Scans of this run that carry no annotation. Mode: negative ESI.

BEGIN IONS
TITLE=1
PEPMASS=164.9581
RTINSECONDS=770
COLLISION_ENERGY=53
51.5892 6
78.9595 100
88.5072 8
96.9706 28
129.0613 7
143.7638 7
END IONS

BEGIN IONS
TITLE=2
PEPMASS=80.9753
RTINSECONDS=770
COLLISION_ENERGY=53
50.9869 84
52.9651 84
60.9771 100
60.9803 97
65.9671 91
68.9732 88
73.0946 85
76.9211 88
76.9554 88
77.0374 82
END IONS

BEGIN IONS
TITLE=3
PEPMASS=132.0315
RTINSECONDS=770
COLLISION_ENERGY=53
51.9204 38
57.9099 37
64.9204 41
71.0140 48
88.0411 100
91.9886 82
91.9940 85
115.0051 56
121.8505 38
END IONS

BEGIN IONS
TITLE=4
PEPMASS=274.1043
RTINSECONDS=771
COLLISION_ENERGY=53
51.9247 50
78.9596 80
89.0644 65
91.9896 100
END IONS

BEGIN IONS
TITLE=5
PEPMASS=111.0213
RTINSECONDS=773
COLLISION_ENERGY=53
78.9595 100
79.0569 6
88.0382 5
91.9908 18
95.1069 6
111.0215 33
END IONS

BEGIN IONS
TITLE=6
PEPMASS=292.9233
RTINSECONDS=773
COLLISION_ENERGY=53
78.9594 100
91.9923 10
96.9708 21
END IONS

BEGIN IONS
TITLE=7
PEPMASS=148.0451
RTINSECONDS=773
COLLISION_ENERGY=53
51.1175 77
51.4719 95
74.6229 91
127.7153 100
END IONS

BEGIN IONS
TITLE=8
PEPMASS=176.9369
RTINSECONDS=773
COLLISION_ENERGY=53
67.9636 8
78.9595 100
88.5898 8
91.9905 16
140.5934 7
END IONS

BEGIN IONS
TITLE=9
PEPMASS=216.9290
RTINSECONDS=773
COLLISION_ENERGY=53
78.9594 100
91.9904 9
96.9706 15
162.8782 6
169.0251 6
END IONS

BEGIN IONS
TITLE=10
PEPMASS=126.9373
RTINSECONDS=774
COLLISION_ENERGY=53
50.5228 31
80.7109 32
82.9466 100
91.9892 38
92.0291 31
105.6785 34
117.1973 32
END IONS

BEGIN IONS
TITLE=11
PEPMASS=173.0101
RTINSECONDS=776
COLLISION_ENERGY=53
50.4517 76
54.8069 70
56.3154 73
56.4051 67
70.5298 85
86.7147 86
105.9209 81
124.2056 100
143.0004 100
153.0114 81
END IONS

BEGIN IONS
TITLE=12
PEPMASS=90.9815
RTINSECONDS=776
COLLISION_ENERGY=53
66.0670 100
END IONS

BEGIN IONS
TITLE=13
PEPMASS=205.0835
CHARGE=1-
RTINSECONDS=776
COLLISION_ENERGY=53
74.0249 100
97.1308 54
131.0478 81
152.8367 59
183.8413 56
END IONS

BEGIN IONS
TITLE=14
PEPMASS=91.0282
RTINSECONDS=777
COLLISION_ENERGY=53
53.8415 93
76.9232 100
87.7834 89
88.7396 90
END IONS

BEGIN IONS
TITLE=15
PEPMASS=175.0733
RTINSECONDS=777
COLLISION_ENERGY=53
78.9595 100
87.0095 18
131.9747 8
145.0628 10
END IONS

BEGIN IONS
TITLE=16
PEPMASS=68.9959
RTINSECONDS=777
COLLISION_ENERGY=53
69.0095 100
END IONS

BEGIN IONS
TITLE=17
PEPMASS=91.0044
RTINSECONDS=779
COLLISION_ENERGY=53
53.5105 100
59.4391 81
END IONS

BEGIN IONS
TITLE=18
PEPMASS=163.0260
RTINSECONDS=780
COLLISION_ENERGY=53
55.3416 82
65.0105 77
67.6240 73
70.0028 91
82.5194 76
113.0739 91
127.7930 100
END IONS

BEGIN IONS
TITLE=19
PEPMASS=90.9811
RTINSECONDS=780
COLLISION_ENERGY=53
53.0944 66
54.1898 72
55.3153 73
60.0112 100
76.3832 89
83.3434 83
END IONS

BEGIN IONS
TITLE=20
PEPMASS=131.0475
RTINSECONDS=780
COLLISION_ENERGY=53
74.0251 100
80.0857 73
101.0587 84
102.1117 84
END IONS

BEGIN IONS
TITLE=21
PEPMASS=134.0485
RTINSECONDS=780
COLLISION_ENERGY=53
57.0199 19
65.0145 20
91.9921 30
96.0945 22
107.0377 48
116.0086 68
134.0486 100
END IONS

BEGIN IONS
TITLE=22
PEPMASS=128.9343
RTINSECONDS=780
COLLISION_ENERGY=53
51.6968 30
53.5618 36
66.0577 33
68.5748 31
84.9438 100
91.9935 44
END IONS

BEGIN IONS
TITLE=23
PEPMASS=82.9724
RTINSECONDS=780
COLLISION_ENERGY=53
62.0539 71
66.9593 100
END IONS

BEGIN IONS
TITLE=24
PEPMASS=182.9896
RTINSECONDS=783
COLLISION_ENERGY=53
68.9959 100
112.9870 26
END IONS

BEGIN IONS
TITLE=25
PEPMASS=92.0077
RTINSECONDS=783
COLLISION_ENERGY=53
50.4742 87
53.7459 88
55.2351 81
55.9332 84
65.0214 92
70.2399 100
END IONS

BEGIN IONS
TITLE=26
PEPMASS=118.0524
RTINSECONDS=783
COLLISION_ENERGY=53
53.9980 8
72.0092 55
74.0250 100
91.9913 12
118.0527 27
END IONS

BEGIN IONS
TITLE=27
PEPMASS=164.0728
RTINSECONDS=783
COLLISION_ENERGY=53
103.8644 30
120.0610 31
129.1282 30
147.0468 100
164.0731 39
END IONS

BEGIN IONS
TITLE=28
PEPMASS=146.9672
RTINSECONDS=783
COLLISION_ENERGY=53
53.6254 5
61.9883 100
66.2936 7
82.8346 6
86.5542 6
92.4129 6
93.3095 7
104.9142 8
END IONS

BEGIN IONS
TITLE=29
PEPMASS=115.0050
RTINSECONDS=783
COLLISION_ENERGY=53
54.0665 73
67.2089 94
70.5100 90
111.9142 100
END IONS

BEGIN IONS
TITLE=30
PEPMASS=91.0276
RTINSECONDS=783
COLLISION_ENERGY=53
59.7122 89
59.8903 87
87.3813 100
END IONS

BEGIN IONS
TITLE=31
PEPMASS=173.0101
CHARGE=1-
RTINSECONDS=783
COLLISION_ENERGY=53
59.0388 14
64.0923 15
78.9595 100
87.0094 36
END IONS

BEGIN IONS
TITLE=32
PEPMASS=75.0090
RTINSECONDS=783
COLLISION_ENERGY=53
75.0090 100
END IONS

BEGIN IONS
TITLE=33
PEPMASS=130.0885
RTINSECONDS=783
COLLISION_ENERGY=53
61.9207 19
61.9885 100
88.0410 39
107.8640 21
123.0021 21
130.0889 56
END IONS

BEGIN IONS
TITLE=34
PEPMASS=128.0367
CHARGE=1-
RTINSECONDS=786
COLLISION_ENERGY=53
55.9506 5
76.0116 5
91.9938 7
112.1149 7
117.0516 6
128.0368 100
END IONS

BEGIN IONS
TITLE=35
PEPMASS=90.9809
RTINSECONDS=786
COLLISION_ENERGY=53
58.8852 100
62.8750 97
71.6394 100
76.6099 95
END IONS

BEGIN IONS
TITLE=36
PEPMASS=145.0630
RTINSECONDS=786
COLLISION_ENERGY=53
59.5455 96
86.7745 100
END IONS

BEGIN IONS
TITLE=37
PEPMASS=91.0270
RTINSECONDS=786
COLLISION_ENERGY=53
54.9207 100
75.2554 90
END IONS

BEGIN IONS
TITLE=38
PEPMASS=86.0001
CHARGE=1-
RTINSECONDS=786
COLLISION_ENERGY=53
52.4746 98
56.3831 85
58.1498 92
64.0235 97
72.9196 100
END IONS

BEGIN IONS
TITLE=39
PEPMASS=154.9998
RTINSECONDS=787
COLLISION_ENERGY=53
55.0187 48
76.0117 44
78.9594 100
106.8569 49
125.0713 49
END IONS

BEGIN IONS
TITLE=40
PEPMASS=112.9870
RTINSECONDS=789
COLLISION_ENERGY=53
68.9958 100
END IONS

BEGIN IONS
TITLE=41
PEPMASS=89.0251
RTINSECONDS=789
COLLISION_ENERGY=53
71.0141 2
75.0983 1
87.0094 2
89.0252 100
END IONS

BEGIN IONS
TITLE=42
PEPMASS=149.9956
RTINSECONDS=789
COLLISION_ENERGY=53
78.9942 25
90.8027 33
91.9917 100
END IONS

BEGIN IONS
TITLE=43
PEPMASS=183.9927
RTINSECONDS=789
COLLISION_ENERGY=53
68.9959 100
69.9995 46
91.9905 14
113.9010 12
113.9903 18
139.0043 17
END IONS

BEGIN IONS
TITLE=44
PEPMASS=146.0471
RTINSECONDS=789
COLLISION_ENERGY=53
55.3924 52
56.8421 64
102.0575 100
107.2258 54
129.6554 60
END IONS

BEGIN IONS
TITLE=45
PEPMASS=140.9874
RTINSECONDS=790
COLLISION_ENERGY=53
57.0508 64
66.8923 79
70.0415 70
72.0417 68
91.9891 96
91.9942 100
122.1240 83
129.1193 67
END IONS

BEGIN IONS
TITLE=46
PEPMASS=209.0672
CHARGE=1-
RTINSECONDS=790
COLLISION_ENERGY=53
62.9802 67
78.9593 94
91.9904 100
156.1075 82
END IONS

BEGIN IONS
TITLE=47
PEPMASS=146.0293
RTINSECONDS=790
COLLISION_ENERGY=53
63.8087 67
86.1820 70
91.9897 100
95.4462 79
111.6250 80
113.7936 70
142.3872 74
END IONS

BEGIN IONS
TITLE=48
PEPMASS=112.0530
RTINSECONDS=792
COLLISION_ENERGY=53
56.9268 1
74.9114 2
77.1450 2
93.5717 2
112.0532 100
END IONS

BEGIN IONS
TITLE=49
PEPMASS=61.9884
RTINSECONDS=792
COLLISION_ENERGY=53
61.9884 100
END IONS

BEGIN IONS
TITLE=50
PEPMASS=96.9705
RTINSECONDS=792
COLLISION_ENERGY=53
78.9595 100
96.9707 8
END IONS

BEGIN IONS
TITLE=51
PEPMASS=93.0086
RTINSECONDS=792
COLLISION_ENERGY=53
63.0832 62
65.0145 81
93.0103 100
END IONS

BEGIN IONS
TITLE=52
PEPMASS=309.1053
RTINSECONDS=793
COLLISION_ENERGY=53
61.9883 100
73.0408 39
81.9641 25
130.8843 26
239.7830 28
246.1097 33
303.2776 32
END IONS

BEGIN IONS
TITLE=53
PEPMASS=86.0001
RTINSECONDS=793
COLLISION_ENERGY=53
53.8474 17
58.6084 19
60.5567 17
65.9976 17
86.0002 100
END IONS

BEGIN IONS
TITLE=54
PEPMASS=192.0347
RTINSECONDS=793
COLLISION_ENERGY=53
50.6509 45
62.8591 54
64.4820 52
80.4548 49
87.5021 73
91.9918 100
107.5522 65
165.1631 57
END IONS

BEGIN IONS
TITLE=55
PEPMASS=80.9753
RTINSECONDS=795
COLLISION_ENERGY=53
59.9039 85
63.1879 86
67.5006 100
77.2636 86
78.2213 85
END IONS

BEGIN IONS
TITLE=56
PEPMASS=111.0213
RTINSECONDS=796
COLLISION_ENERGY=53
62.0843 7
78.9594 100
83.0654 8
91.9901 24
111.0218 39
END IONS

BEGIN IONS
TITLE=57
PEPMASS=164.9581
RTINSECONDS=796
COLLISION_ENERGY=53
78.9594 100
91.9898 6
96.9707 24
114.0741 5
116.0522 7
122.0373 6
END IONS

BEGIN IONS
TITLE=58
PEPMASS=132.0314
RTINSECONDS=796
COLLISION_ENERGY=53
59.0074 91
70.0843 81
119.9455 89
121.1623 100
END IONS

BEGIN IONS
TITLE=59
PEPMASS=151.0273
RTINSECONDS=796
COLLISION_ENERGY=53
89.0754 51
108.0215 70
109.0176 59
151.0282 100
END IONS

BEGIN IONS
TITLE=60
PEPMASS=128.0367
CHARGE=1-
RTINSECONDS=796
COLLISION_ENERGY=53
51.9314 32
84.9440 100
87.9335 42
91.9916 60
101.1205 35
125.0373 49
END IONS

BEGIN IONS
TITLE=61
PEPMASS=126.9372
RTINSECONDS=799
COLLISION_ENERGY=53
55.5688 20
60.8541 21
81.7463 19
82.9468 100
83.0518 22
89.1936 21
109.2133 21
END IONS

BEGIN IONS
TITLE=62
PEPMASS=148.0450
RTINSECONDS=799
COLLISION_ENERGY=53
55.4510 35
57.7971 36
91.9890 100
100.4991 41
131.6590 38
END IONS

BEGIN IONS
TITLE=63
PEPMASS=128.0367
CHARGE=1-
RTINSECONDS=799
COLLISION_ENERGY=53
61.9883 100
67.8991 31
71.0226 25
88.0411 45
91.9913 86
END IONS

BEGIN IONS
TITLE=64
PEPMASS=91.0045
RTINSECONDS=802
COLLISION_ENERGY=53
52.5149 81
56.7298 81
59.0441 77
63.6291 89
67.0080 87
70.4459 100
77.3151 85
79.9172 92
END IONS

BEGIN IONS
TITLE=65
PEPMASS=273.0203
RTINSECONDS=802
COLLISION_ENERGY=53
57.9036 13
67.0014 13
68.9959 100
89.0253 36
104.0036 14
112.9868 34
115.9439 16
133.8617 13
END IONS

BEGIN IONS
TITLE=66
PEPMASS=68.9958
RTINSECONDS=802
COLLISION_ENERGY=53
57.2315 83
66.2077 78
67.1984 100
END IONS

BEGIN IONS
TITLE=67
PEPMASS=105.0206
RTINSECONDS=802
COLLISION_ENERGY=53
52.2349 19
54.1244 19
55.4598 19
59.0138 100
60.2490 19
67.1114 22
72.9937 32
74.1959 18
105.0202 53
END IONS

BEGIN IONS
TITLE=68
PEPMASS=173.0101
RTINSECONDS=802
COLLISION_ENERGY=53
67.9179 88
71.6601 81
71.8449 87
72.0483 87
104.7426 100
114.1076 94
END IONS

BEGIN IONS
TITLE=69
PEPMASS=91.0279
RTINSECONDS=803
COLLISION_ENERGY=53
51.0438 83
60.2121 92
78.1177 83
78.1925 100
79.5586 87
83.7289 95
END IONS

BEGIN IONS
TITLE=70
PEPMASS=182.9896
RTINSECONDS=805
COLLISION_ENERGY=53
68.9959 100
112.9871 21
END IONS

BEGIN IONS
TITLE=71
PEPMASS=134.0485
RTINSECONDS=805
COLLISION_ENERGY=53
52.9934 16
72.8806 19
91.9907 100
107.0379 43
134.0487 84
END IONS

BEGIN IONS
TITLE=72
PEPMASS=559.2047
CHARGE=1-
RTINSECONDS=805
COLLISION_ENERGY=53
78.9594 100
168.0444 7
242.0806 8
302.1012 6
END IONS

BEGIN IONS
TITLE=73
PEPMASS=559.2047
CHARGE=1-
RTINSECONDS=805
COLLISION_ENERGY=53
78.9594 100
111.9921 4
168.0447 7
242.0814 5
303.1034 4
355.7901 4
404.0269 5
END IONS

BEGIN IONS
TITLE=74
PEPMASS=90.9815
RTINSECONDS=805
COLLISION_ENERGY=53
59.2496 87
66.1031 87
74.8948 92
83.9985 100
END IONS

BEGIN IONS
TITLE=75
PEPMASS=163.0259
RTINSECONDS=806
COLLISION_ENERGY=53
55.7875 64
74.6216 83
125.3201 100
156.2474 99
END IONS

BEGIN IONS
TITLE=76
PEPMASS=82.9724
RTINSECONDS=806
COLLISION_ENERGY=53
56.2388 100
73.9824 90
END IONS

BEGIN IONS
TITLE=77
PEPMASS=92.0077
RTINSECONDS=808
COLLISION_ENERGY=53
61.5946 92
67.7710 93
69.5736 100
END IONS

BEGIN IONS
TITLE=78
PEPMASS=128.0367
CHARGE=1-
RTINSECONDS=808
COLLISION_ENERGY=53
50.5732 5
54.5770 5
56.2776 5
72.3725 5
91.9934 6
98.3949 5
103.3073 5
110.4239 5
114.4902 5
128.0368 100
END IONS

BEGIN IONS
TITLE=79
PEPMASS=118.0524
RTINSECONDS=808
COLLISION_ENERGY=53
72.0093 37
74.0250 100
85.9025 7
91.9929 52
118.0524 24
END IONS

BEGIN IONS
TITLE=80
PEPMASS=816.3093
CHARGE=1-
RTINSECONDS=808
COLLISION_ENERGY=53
78.9595 100
168.0444 5
242.0808 7
END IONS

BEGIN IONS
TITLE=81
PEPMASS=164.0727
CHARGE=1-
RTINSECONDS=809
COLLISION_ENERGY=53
91.9899 92
111.8838 44
147.0468 100
151.8647 48
159.1531 42
END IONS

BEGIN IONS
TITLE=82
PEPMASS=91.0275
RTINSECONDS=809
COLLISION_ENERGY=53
55.3804 100
58.2919 88
62.5927 99
69.2439 100
END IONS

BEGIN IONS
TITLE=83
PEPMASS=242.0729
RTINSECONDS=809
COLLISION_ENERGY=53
78.9595 100
END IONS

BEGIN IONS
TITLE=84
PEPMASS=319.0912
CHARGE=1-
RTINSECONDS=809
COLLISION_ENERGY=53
61.9883 100
78.9592 11
91.9921 31
125.1134 10
160.9133 12
211.8284 13
END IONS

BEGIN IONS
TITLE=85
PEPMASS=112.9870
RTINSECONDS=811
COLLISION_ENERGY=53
68.9959 100
112.9868 6
END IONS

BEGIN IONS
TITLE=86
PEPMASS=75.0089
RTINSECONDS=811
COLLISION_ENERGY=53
75.0091 100
END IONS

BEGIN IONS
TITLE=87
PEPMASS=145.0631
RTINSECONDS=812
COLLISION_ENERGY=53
51.2471 26
53.9309 26
56.8437 22
61.7461 24
85.4795 25
91.9909 100
129.7063 27
END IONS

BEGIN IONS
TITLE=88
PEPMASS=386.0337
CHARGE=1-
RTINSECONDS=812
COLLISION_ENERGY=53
55.7202 81
59.8903 74
76.1319 83
94.8285 84
134.8088 97
160.3217 100
184.3724 90
END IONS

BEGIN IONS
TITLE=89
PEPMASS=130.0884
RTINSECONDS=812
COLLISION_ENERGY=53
55.2099 59
55.4471 62
64.3477 52
80.5906 63
82.5689 68
88.0412 100
126.6343 66
126.6438 67
130.0887 78
END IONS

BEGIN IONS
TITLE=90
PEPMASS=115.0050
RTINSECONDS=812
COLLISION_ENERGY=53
53.3274 47
58.3519 46
91.9903 100
END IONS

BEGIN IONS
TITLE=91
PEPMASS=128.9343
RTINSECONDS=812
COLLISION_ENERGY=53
51.4694 51
52.3719 50
57.9492 53
61.1832 53
69.3483 57
84.9437 100
END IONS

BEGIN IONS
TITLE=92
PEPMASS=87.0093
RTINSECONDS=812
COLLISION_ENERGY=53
52.6993 74
56.2433 86
62.4279 81
64.4169 74
72.9205 84
74.4133 94
78.9155 100
END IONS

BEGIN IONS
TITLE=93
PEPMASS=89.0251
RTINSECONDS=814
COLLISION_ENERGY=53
57.7114 1
71.0141 3
84.1235 2
89.0251 100
END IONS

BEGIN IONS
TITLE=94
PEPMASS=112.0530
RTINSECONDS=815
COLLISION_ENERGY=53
55.9709 1
68.0018 1
91.9909 2
112.0531 100
END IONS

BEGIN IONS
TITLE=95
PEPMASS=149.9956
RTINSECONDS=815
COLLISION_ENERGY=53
51.4631 82
55.3322 78
80.6367 91
81.7182 89
82.9473 87
91.9899 100
END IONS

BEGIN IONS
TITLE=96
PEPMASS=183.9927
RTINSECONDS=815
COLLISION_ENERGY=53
64.9018 13
68.9958 100
69.9995 52
89.8749 15
112.9872 15
END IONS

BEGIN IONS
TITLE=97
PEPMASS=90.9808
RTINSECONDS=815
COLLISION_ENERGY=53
52.6735 88
55.8933 95
56.5035 95
57.2233 90
60.8537 97
74.9134 98
80.9002 100
END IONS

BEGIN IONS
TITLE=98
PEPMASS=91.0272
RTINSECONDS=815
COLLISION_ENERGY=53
52.9195 89
59.5297 100
66.6004 89
END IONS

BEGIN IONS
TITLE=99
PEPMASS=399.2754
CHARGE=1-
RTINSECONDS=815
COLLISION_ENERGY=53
56.7373 48
86.8091 65
91.9887 100
122.4012 75
168.4656 65
185.2511 71
191.4193 69
300.1092 74
310.6686 97
END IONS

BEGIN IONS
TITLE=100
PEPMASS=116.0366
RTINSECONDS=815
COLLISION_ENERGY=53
54.1065 76
75.8216 85
76.5206 100
88.0635 87
93.9910 96
END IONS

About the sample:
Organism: Mus musculus
Instrument: Thermo Q Exactive Orbitrap
Study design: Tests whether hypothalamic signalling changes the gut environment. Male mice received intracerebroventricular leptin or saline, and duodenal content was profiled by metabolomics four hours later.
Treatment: vehicle (saline)
Time: 4 h after injection
Material: duodenum intestinal content
Sample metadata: treatment group: Vehicle; sample source: Intestinal content
Title: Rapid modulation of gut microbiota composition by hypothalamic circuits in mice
